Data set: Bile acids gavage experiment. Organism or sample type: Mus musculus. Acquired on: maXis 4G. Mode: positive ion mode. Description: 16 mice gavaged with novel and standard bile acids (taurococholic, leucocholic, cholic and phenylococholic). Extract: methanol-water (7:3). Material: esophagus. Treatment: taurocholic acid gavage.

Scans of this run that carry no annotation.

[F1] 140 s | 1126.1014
205.097|100;188.070|64;189.076|15;922.023|14;206.099|6;992.689|5;201.068|3

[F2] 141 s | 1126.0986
205.097|100;188.072|83;921.996|15;206.098|10;923.007|8;189.075|5;891.480|4;169.923|4;489.052|3

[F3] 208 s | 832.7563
129.104|100;187.073|31;244.130|29;226.121|27;213.087|20;185.092|18;106.056|17;355.154|15;619.324|14;273.105|12;195.109|12;84.085|11;325.199|11;787.335|11;130.107|10;84.051|10;184.154|9;245.129|9

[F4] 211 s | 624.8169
622.027|100;129.105|21;623.029|18;540.006|13;477.985|8;106.055|6;393.972|5;475.992|5;240.137|5;558.024|5;116.074|4;455.982|4;415.976|4;213.088|4;102.061|3;621.944|3;84.083|3;541.005|3

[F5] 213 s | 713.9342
129.105|100;185.091|27;213.088|23;84.050|19;240.132|19;226.119|18;102.061|14;442.230|14;243.134|14;106.055|14;244.127|13;130.107|12;203.098|12;84.087|11;514.255|10;344.128|10;201.087|9;104.055|8

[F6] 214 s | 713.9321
129.105|100;185.092|34;244.128|28;226.123|26;106.054|24;102.058|23;187.072|22;217.084|19;240.129|17;585.248|17;183.148|13;213.087|13;201.088|13;199.073|12;84.051|12;227.116|11;231.099|11;188.077|10

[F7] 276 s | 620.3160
540.005|100;477.988|46;558.020|40;475.988|25;393.967|19;331.955|16;455.255|16;455.982|16;413.976|15;415.965|15;462.195|15;457.983|14;353.951|13;266.129|11;264.930|9;212.111|9;171.136|8;477.916|8

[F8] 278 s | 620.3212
540.004|100;393.975|29;477.984|29;455.988|28;558.014|24;413.977|19;289.942|17;274.932|16;309.948|15;415.985|15;457.990|13;415.951|10;386.920|9;105.991|8;261.140|8;290.925|8;475.997|8;190.957|8

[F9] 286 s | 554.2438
554.244|100;148.005|47;484.241|25;502.258|22;538.282|16;520.254|13;395.262|12;485.240|10;521.272|10;536.234|9;462.265|8;413.266|8;199.146|7;480.761|7;414.268|6;503.263|5;523.189|5;340.138|5

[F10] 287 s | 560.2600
560.261|100;129.098|6;284.017|6;554.262|6;312.023|5;545.066|5

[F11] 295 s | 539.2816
148.007|100;502.256|17;413.266|11;484.240|9;395.259|8;229.160|7;396.259|7;213.164|6;359.233|5;414.265|5;485.254|5;503.262|5;150.001|5;269.182|4;150.978|4;370.930|4;504.261|4;309.135|4

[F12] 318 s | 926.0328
922.009|100;923.007|48;924.016|15;136.078|8;245.127|7;544.257|5;120.082|4;545.266|4;301.109|4;644.000|4;300.151|4;173.051|3;287.142|3;272.129|3;857.434|3;921.880|3;456.243|3;747.679|3

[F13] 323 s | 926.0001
922.016|100;923.016|41;924.032|15;924.005|13;120.082|10;159.098|6;136.080|5;104.057|5;922.916|4;456.247|4;187.081|4;498.268|4;272.121|4;289.943|4;129.072|4;147.076|4;787.985|4;870.417|4

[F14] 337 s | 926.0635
922.011|100;923.013|38;120.083|15;924.019|13;110.075|10;104.056|9;159.093|9;203.113|8;106.051|8;345.178|8;136.080|8;131.068|7;213.155|7;129.106|7;157.144|6;321.925|6;130.072|6;599.311|6

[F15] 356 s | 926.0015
922.014|100;923.007|48;924.023|23;135.005|16;120.087|11;183.147|9;186.080|8;292.129|6;185.078|6;88.107|6;273.176|6;211.154|5;286.153|5;577.787|5;703.347|5;195.125|5;207.127|5;216.116|5

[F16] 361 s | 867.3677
453.163|100;454.169|21;455.168|11;136.075|5;453.089|4;119.089|3;184.074|3;437.193|3;467.192|2;209.072|2

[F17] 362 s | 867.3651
453.168|100;454.173|34;437.191|17;129.107|12;455.163|8;120.086|8;453.114|7;838.406|6;438.201|5;233.165|5;216.142|5;544.255|5;104.110|5;427.144|5;247.115|4;471.886|4;850.568|4;135.013|4

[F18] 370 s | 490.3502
184.076|100;104.111|37;86.103|18;125.004|13;181.035|8;395.208|6;145.099|6;431.200|6;306.099|5;148.128|5;191.104|5;129.074|5;110.102|5;181.087|5

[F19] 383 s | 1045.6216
520.337|100;104.112|41;521.341|38;544.345|36;542.324|29;566.318|18;184.075|17;545.335|15;543.320|15;568.353|11;568.322|10;483.253|9;590.321|9;523.344|7;184.057|7;569.323|7;531.243|6;546.344|6

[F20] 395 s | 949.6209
496.337|100;497.339|32;518.325|30;104.111|19;184.077|13;519.325|8;498.341|8;459.270|5;497.281|5;171.118|4;496.277|4;185.079|4;192.122|4;478.348|4;518.267|3;497.208|3;217.115|3

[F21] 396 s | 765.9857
518.320|100;519.325|28;104.111|21;459.247|10;496.337|7;520.316|5;184.074|4;460.244|3

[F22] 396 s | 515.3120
459.245|100;104.111|39;146.984|8;313.273|7;460.249|6

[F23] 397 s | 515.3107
459.246|100;104.111|35;146.986|9;313.275|6;460.247|6

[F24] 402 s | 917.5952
480.304|100;339.290|51;438.297|49;462.298|42;481.307|25;482.259|22;439.296|20;519.301|14;195.104|13;221.115|13;201.111|13;145.991|12;221.177|11;219.112|10;395.253|10;420.245|10;420.278|9;159.096|9

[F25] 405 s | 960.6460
522.353|100;523.360|27;544.335|27;104.112|26;184.073|17;504.345|9;524.254|6;482.356|6;480.312|5;86.106|5;120.085|5;198.052|5;545.338|5;518.353|5;711.150|5;613.914|4;187.128|4

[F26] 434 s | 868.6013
546.349|100;104.112|48;547.352|29;487.279|17;548.363|15;134.991|9;489.283|9;184.074|8;105.107|7;140.072|7;487.222|7;805.545|7;488.274|6;341.178|6;289.177|6;536.277|6;153.098|5;301.144|5

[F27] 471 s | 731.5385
377.265|100;184.075|76;378.269|25;379.273|4;185.078|4

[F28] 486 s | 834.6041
184.074|100;146.987|19;135.005|10;207.999|10;778.608|9;185.072|8;315.002|8;652.588|8;648.504|7;530.256|7;292.179|7;779.610|7;133.091|7;119.090|6;367.231|6;383.298|6;537.990|6;830.555|6

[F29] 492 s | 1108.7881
780.545|100;782.567|38;781.552|36;783.569|20;778.540|20;721.477|10;146.984|8;779.551|6;756.531|4;784.571|3;373.210|3;722.499|3;804.567|3;757.564|2;723.518|2

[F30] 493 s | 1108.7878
780.545|100;781.554|59;782.565|44;778.535|19;783.571|19;721.483|8;779.533|6;723.500|6;756.541|5;485.224|4;755.536|4;721.448|4;720.471|3;764.407|3;553.194|3;353.266|3;233.117|3;467.255|3

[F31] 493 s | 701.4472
184.075|100;373.208|45;374.211|12;339.289|12;364.263|6;265.145|6;185.078|5;374.289|5;313.274|4;563.540|4;193.090|3;86.104|3;135.115|3;267.302|3;164.007|3;347.194|3;413.263|3;149.143|3

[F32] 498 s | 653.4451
349.210|100;350.212|16;214.142|15;237.109|8;312.283|6;267.275|6;119.085|5;254.027|5;231.174|5;137.066|5;139.081|5

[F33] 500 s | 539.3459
539.350|100;282.273|9;121.047|7;309.169|7;311.294|7;237.105|6;523.339|6;256.262|5;169.110|5;301.119|5;218.047|5;521.316|5;295.078|5;282.314|5;226.250|4;438.284|4;123.043|4

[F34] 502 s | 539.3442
539.345|100;409.288|14;521.338|11;256.266|11;311.290|11;238.107|9;301.118|8;184.071|6;274.273|5;93.076|5;282.282|5;238.071|5;355.134|5;193.118|5;503.302|5;484.186|4

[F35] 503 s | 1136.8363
780.549|100;781.551|44;782.563|26;778.534|11;783.569|10;721.474|5;722.496|4;779.529|4;719.452|3;808.565|2

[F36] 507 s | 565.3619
565.361|100;435.298|13;301.121|12;549.369|5;158.971|5;358.163|5;413.293|5;295.160|4;547.366|4

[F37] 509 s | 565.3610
565.362|100;435.299|17;547.353|9;123.043|6;301.117|4;283.291|4;257.147|4;237.116|4;207.104|4;296.904|4;253.113|3;215.127|3;125.022|3;161.137|3;225.014|3;563.334|3;311.303|3;177.109|3

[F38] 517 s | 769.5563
184.075|100;626.514|15;625.517|12;627.532|11;758.570|7;131.071|6;759.571|6;756.553|6;339.281|6;185.076|6;766.538|6;109.102|5;104.120|5;177.108|5;146.987|4;361.269|4;757.553|4;103.082|4

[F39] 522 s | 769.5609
184.073|100;625.514|29;758.572|15;627.526|10;759.582|10;626.515|10;185.079|8;628.532|7;767.533|5;191.132|5;766.565|5;721.498|5;441.210|4;758.466|4;263.232|4;249.185|4;474.900|4;193.138|4

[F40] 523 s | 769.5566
184.075|100;625.513|32;626.528|12;758.569|12;339.288|10;759.600|6;756.536|6;759.561|6;760.588|5;140.070|5;331.288|5;761.564|5;94.079|5;209.021|5;205.142|4;595.456|4;766.509|4;627.536|4

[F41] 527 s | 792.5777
184.073|100;186.079|9;191.126|8;758.552|7;133.084|5;205.142|5;191.107|5;185.082|5;203.160|5;161.117|4;81.077|4;159.144|4;606.544|4;784.579|4;90.071|4;165.010|4;790.565|4;605.585|4

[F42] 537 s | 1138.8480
780.547|100;781.545|73;782.558|32;184.073|16;808.571|12;722.477|11;721.479|10;778.538|8;828.558|7;806.561|6;783.562|5;597.352|5;780.422|5

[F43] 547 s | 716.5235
184.073|100;575.514|16;576.497|10;306.276|9;185.081|7;177.120|7;182.062|7;175.153|6;193.083|6;282.143|6;264.244|5;195.088|5;339.296|5;577.515|4;283.195|4;396.170|4

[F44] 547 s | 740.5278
184.074|100;601.512|49;602.520|18;109.108|10;599.504|9;600.496|8;193.194|7;159.137|7;603.528|7;163.159|7;81.079|7;330.284|7;111.070|6;123.043|6;107.094|6;263.152|6;379.275|6;397.160|6

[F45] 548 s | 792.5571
184.074|100;780.548|11;185.076|11;758.576|8;781.553|7;140.070|6;790.562|6;178.115|5;177.110|5;191.126|5;788.520|5;227.125|5;133.094|5;149.104|4;268.157|4;789.611|4;249.166|4;98.991|4

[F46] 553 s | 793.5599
184.074|100;780.544|14;185.078|12;758.567|12;147.108|12;133.090|10;191.128|9;791.560|8;101.066|7;781.586|7;781.550|6;134.090|6;97.069|6;172.102|6;117.084|6;789.619|6;651.525|5;119.085|5

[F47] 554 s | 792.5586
184.075|100;185.076|10;603.524|9;759.570|9;788.607|8;605.540|8;789.610|7;790.613|6;655.546|6;313.162|6;770.470|6;186.074|5;205.140|5;789.705|5;781.561|5;81.075|5;392.177|5;558.384|5

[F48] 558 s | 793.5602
184.073|100;780.541|15;781.561|13;185.075|13;147.101|10;191.127|8;101.066|8;161.118|7;782.572|6;758.569|6;759.583|6;158.968|5;339.284|5;117.094|5;175.136|5;349.270|5;791.523|5;605.537|5

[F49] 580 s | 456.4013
235.052|100;291.112|95;347.176|47;456.397|10;209.086|10;137.059|8;251.137|7;181.124|6;235.012|6;226.157|6;147.123|6;181.087|6;292.119|5

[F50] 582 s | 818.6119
481.283|100;184.072|54;482.285|24;147.109|6;483.289|5;361.326|4;185.077|4;265.150|3;500.295|3;140.095|3;752.518|3;360.313|3;251.183|3;425.910|3;191.127|3;357.142|3;86.099|2;203.166|2

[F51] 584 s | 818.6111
184.073|100;481.283|47;482.285|14;185.076|9;133.086|5;191.123|5;177.119|4;164.009|4;125.004|4;483.282|4;116.085|4;769.442|4;157.084|3;818.614|3;193.068|3;120.965|3;570.452|3;597.522|3

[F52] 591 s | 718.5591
184.076|100;185.079|15;578.523|11;577.516|11;365.199|9;333.202|8;579.524|8;117.093|7;111.115|6;158.093|6;329.149|6;120.993|6;223.139|6;334.233|5;421.230|5;211.101|5;662.433|5;576.505|5

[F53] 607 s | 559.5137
559.513|100;237.105|2;219.147|2;195.106|2;363.289|2;249.125|1;351.215|1;151.078|1;218.044|1;235.136|1;135.040|1;556.516|1;124.124|1;475.301|1;459.337|1;147.115|1;557.453|1;227.952|1

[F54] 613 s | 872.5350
804.554|100;805.549|62;621.479|45;806.561|31;745.487|27;746.484|23;146.984|18;808.574|11;622.500|10;86.100|9;337.160|9;560.525|8;807.568|8;333.158|7;805.461|7;175.122|7;872.535|6;740.556|6

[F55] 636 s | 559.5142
559.510|100;226.945|7;492.293|7;195.094|5;125.023|5;557.282|5;401.245|4;201.115|4;110.103|4;490.361|4;261.186|4;247.140|4;123.043|4;216.054|4;139.096|4;242.079|4;265.052|4;114.069|4

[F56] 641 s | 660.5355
291.193|100;660.539|20;292.192|12;279.203|10;223.094|10;95.054|9;297.141|8;143.090|7;293.202|7;195.133|7;501.403|7;385.212|7;373.233|7;191.107|7;309.155|7;179.065|7;215.052|7;241.150|7

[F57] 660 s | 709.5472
341.208|100;709.546|37;342.206|34;343.207|11;135.007|9;551.326|9;607.375|8;608.423|7;608.393|7;184.073|6;707.623|6;663.455|6;216.917|6;265.214|5;223.097|5;337.193|5;436.193|5;572.266|5

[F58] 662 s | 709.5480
341.207|100;709.552|20;342.212|20;226.948|9;551.325|9;607.385|7;200.952|6;643.521|5;663.442|5;343.206|5;706.510|5;295.176|5;207.101|4;325.223|4;495.271|4;608.405|4;239.089|4;323.146|4

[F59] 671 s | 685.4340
685.436|100;317.211|23;124.055|10;281.096|10;618.514|9;315.193|9;193.088|9;177.085|8;209.115|8;135.008|8;617.503|8;115.093|7;209.082|7;683.564|7;325.157|7;226.952|6;252.129|6;269.105|6

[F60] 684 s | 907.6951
907.695|100;237.108|9;226.953|7;590.409|7;770.483|7;333.199|7;261.208|6;105.073|6;195.097|6;249.072|6;253.143|6;339.138|6;419.191|6;104.112|6;123.078|5;905.654|5;804.554|5;279.230|5

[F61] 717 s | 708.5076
551.499|100;607.581|91;495.422|65;663.659|57;608.585|30;664.668|29;552.506|22;496.425|17;341.312|14;609.596|11;439.344|10;665.666|8;607.523|6;665.699|6;211.159|5;173.033|4;191.167|4;465.433|4

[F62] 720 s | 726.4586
685.652|100;686.655|46;687.662|12

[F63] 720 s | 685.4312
685.651|100

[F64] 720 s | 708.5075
551.501|100;607.581|97;663.664|70;495.420|66;552.505|44;608.587|35;664.668|33;496.423|19;609.585|11;665.668|9;439.345|9;341.317|8;553.503|7;497.427|6;610.605|2;608.505|2

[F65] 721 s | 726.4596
685.652|100;686.656|43;687.659|12

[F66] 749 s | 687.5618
317.311|100;685.657|53;685.776|31;318.317|23;319.324|7;315.297|3;317.268|3;193.142|3;149.188|2;329.232|2;617.696|2;685.868|2;161.180|2;151.131|2

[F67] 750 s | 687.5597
317.310|100;685.654|55;685.772|45;318.317|28;319.323|6;685.586|5;317.250|3;135.044|2;137.144|2;205.177|2;227.026|2;315.116|2;320.330|2;205.145|2;545.593|2

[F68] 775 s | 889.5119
227.013|100;159.007|40;685.740|17;161.007|11;754.722|7;179.124|6;95.115|6;695.645|6;686.726|5;755.738|5;163.043|5

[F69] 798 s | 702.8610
226.951|100;362.923|20;184.074|17;158.965|16;430.905|8;294.933|5;90.978|4;498.911|3;227.955|3;358.221|2

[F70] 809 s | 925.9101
922.019|100;923.013|30;226.951|12;120.065|7;253.121|7;922.280|6;832.195|5;872.191|5;804.303|5

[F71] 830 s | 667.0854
622.027|100;623.027|14;540.010|12;558.019|4;356.136|4;477.996|4;129.069|3;481.973|3
